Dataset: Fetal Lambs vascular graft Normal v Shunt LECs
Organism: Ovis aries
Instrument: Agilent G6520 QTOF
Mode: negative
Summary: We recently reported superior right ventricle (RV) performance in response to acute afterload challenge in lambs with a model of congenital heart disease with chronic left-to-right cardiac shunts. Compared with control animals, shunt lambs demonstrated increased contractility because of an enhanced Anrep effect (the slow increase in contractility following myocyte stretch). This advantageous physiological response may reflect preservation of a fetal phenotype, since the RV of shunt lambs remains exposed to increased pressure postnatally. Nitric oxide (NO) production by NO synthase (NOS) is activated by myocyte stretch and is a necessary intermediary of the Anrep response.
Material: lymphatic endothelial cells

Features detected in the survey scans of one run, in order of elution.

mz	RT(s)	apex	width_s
269.246	446	8.7e2	11
189.000	446	8.0e2	19
143.019	446	8.0e2	18
348.836	446	7.9e2	11
544.964	447	1.1e3	57
293.189	447	1.1e3	7
184.960	447	9.7e2	74
430.965	447	9.1e2	9
223.021	447	8.7e2	36
192.882	448	1.6e3	145
247.058	448	1.5e3	14
436.861	448	1.4e3	41
416.808	448	9.5e2	99
1032.982	448	9.1e2	193
486.940	448	8.8e2	53
1161.973	448	8.1e2	120
855.982	449	1.2e3	72
468.897	449	8.4e2	14
263.990	450	1.1e3	11
319.230	451	1.4e3	57
188.942	451	1.2e3	15
262.933	451	9.3e2	21
482.944	451	8.1e2	14
440.852	453	1.1e3	11
463.201	453	7.9e2	12
484.942	454	8.9e2	11
350.846	454	8.2e2	11
202.028	455	1.2e3	11
216.925	456	1.7e3	130
194.879	456	1.5e3	5
434.866	456	9.7e2	6
177.040	457	1.1e3	56
297.244	457	1.0e3	14
220.923	457	8.5e2	14
293.192	457	8.5e2	7
882.997	458	1.5e3	103
130.992	458	1.2e3	121
323.013	458	1.1e3	11
352.846	458	1.0e3	28
429.241	458	8.5e2	51
365.020	459	9.4e2	20
412.838	460	1.0e3	18
727.991	460	9.9e2	53
496.881	460	9.4e2	8
196.876	461	1.5e3	63
984.995	461	1.4e3	92
247.062	461	1.2e3	11
406.862	461	1.0e3	16
269.246	461	8.8e2	11
208.007	462	7.9e2	10
156.950	463	1.1e3	30
165.000	463	1.1e3	6
304.987	464	1.7e3	72
969.002	464	1.3e3	155
438.855	465	1.4e3	115
161.003	465	1.1e3	17
252.904	465	1.0e3	11
363.005	465	8.7e2	9
189.003	465	8.2e2	23
1186.148	465	7.9e2	142
414.822	466	1.1e3	6
174.953	466	8.4e2	11
323.005	467	1.3e3	9
1008.028	467	1.1e3	95
249.976	467	1.0e3	8
247.058	468	1.4e3	81
241.216	468	1.3e3	81
116.073	468	1.3e3	38
295.225	468	1.1e3	23
339.199	468	1.1e3	8
186.968	468	9.3e2	8
422.842	468	9.2e2	8
252.901	469	1.4e3	22
256.898	470	1.4e3	55
445.185	470	9.3e2	14
402.976	470	8.7e2	24
323.010	471	1.3e3	9
264.157	471	1.2e3	11
222.025	471	1.0e3	18
241.975	471	7.9e2	13
243.968	472	1.7e3	70
408.859	472	1.5e3	235
412.839	472	1.1e3	18
165.002	472	1.1e3	8
380.973	472	8.0e2	18
280.235	473	1.3e3	47
280.984	473	1.1e3	9
164.002	473	8.9e2	10
295.230	473	8.1e2	10
285.100	474	1.3e3	10
185.152	474	9.9e2	13
422.849	474	9.6e2	13
173.958	474	8.8e2	44
265.149	475	1.6e3	47
277.205	475	9.9e2	7
402.980	475	8.2e2	5
188.939	477	1.5e3	16
436.857	477	1.3e3	18
232.922	477	1.2e3	13
286.979	477	1.0e3	22
